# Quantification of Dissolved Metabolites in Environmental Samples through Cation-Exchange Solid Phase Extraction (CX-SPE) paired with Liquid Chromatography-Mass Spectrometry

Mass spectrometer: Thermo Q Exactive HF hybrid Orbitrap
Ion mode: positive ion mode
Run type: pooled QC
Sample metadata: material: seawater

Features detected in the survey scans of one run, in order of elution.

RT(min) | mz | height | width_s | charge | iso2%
10.17 | 293.063 | 3.8e4 | 10 | - | -
10.17 | 152.071 | 1.8e4 | 21 | - | -
10.18 | 102.055 | 6.3e4 | 13 | - | -
10.18 | 164.029 | 2.4e4 | 11 | - | -
10.18 | 336.180 | 2.0e4 | 11 | - | -
10.20 | 114.103 | 1.5e5 | 4 | - | -
10.20 | 103.087 | 1.4e5 | 4 | - | -
10.20 | 130.098 | 1.1e5 | 4 | - | -
10.20 | 105.045 | 1.0e5 | 9 | - | -
10.20 | 99.092 | 1.0e5 | 5 | - | -
10.20 | 154.097 | 8.3e4 | 5 | - | -
10.20 | 128.118 | 8.0e4 | 4 | - | -
10.20 | 116.082 | 7.6e4 | 4 | - | -
10.20 | 114.067 | 7.3e4 | 5 | - | -
10.20 | 142.098 | 7.0e4 | 5 | - | -
10.20 | 141.074 | 6.1e4 | 4 | - | -
10.20 | 144.113 | 5.5e4 | 4 | - | -
10.20 | 169.108 | 5.1e4 | 6 | - | -
10.20 | 99.067 | 5.0e4 | 5 | - | -
10.20 | 123.067 | 3.5e4 | 11 | - | -
10.20 | 193.109 | 3.5e4 | 5 | - | -
10.20 | 167.129 | 3.3e4 | 4 | - | -
10.20 | 155.082 | 3.1e4 | 7 | - | -
10.20 | 181.109 | 3.0e4 | 5 | - | -
10.20 | 475.705 | 3.0e4 | 54 | - | -
10.20 | 184.108 | 3.0e4 | 4 | - | -
10.20 | 154.134 | 2.9e4 | 6 | - | -
10.20 | 207.124 | 2.7e4 | 15 | - | -
10.20 | 113.082 | 2.6e4 | 5 | - | -
10.20 | 381.109 | 2.5e4 | 13 | - | -
10.20 | 137.107 | 2.5e4 | 39 | - | -
10.20 | 98.080 | 2.4e4 | 6 | - | -
10.20 | 162.103 | 2.2e4 | 70 | - | -
10.20 | 68.050 | 1.7e4 | 13 | - | -
10.20 | 317.171 | 1.7e4 | 18 | - | -
10.22 | 115.051 | 2.1e4 | 17 | - | -
10.22 | 401.207 | 1.8e4 | 9 | - | -
10.22 | 153.066 | 1.8e4 | 38 | - | -
10.22 | 127.062 | 1.7e4 | 6 | - | -
10.23 | 186.222 | 1.8e4 | 26 | - | -
10.25 | 106.053 | 4.9e4 | 13 | - | -
10.25 | 216.096 | 2.3e4 | 36 | - | -
10.25 | 148.004 | 2.2e4 | 10 | - | -
10.26 | 133.064 | 3.0e4 | 24 | - | -
10.26 | 275.278 | 1.9e4 | 76 | - | -
10.26 | 505.222 | 1.7e4 | 6 | - | -
10.28 | 824.149 | 3.5e4 | 14 | - | -
10.28 | 169.986 | 3.5e4 | 13 | - | -
10.28 | 222.097 | 2.9e4 | 5 | - | -
10.28 | 249.035 | 1.7e4 | 6 | - | -
10.30 | 112.062 | 5.1e4 | 10 | - | -
10.30 | 438.141 | 2.9e4 | 10 | - | -
10.30 | 219.047 | 1.8e4 | 6 | - | -
10.31 | 136.076 | 2.0e4 | 11 | - | -
10.33 | 336.326 | 2.4e4 | 94 | - | -
10.33 | 112.039 | 1.9e4 | 6 | - | -
10.34 | 105.045 | 8.6e4 | 4 | - | -
10.34 | 129.041 | 3.3e4 | 11 | - | -
10.34 | 212.898 | 2.1e4 | 55 | - | -
10.34 | 576.194 | 2.0e4 | 24 | - | -
10.34 | 261.121 | 1.9e4 | 31 | - | -
10.36 | 385.099 | 5.3e4 | 12 | - | -
10.36 | 368.037 | 3.2e4 | 9 | - | -
10.36 | 289.097 | 2.2e4 | 17 | - | -
10.36 | 142.123 | 2.0e4 | 16 | - | -
10.36 | 315.301 | 1.9e4 | 18 | - | -
10.36 | 371.092 | 1.7e4 | 33 | - | -
10.36 | 596.186 | 1.7e4 | 5 | - | -
10.36 | 202.180 | 1.7e4 | 24 | - | -
10.36 | 474.144 | 1.6e4 | 7 | - | -
10.36 | 120.081 | 1.6e4 | 11 | - | -
10.38 | 174.011 | 1.0e5 | 12 | - | -
10.38 | 152.029 | 6.8e4 | 12 | - | -
10.38 | 89.108 | 2.0e4 | 28 | - | -
10.38 | 407.050 | 2.0e4 | 11 | - | -
10.39 | 171.074 | 2.2e4 | 8 | - | -
10.39 | 470.206 | 1.9e4 | 11 | - | -
10.39 | 150.113 | 1.8e4 | 21 | - | -
10.39 | 561.209 | 1.7e4 | 18 | - | -
10.41 | 132.043 | 3.7e4 | 12 | - | -
10.41 | 141.955 | 2.8e4 | 8 | - | -
10.41 | 134.081 | 2.6e4 | 27 | - | -
10.42 | 266.173 | 2.2e4 | 87 | - | -
10.42 | 84.081 | 2.1e4 | 55 | - | -
10.42 | 135.055 | 1.6e4 | 92 | - | -
10.44 | 353.042 | 3.4e4 | 9 | - | -
10.44 | 205.068 | 3.2e4 | 17 | - | -
10.45 | 144.066 | 3.1e4 | 14 | - | -
10.45 | 157.170 | 2.2e4 | 41 | - | -
10.45 | 391.174 | 1.8e4 | 11 | - | -
10.45 | 108.045 | 1.7e4 | 20 | - | -
10.45 | 91.042 | 1.7e4 | 28 | - | -
10.47 | 397.398 | 2.2e4 | 31 | - | -
10.49 | 161.092 | 6.5e4 | 11 | - | -
10.49 | 401.124 | 3.5e4 | 22 | - | -
10.49 | 140.057 | 2.8e4 | 85 | - | -
10.50 | 448.194 | 3.0e4 | 72 | - | -
10.50 | 120.056 | 2.0e4 | 29 | - | -
10.52 | 106.053 | 5.9e4 | 14 | - | -
10.52 | 274.090 | 5.0e4 | 17 | - | -
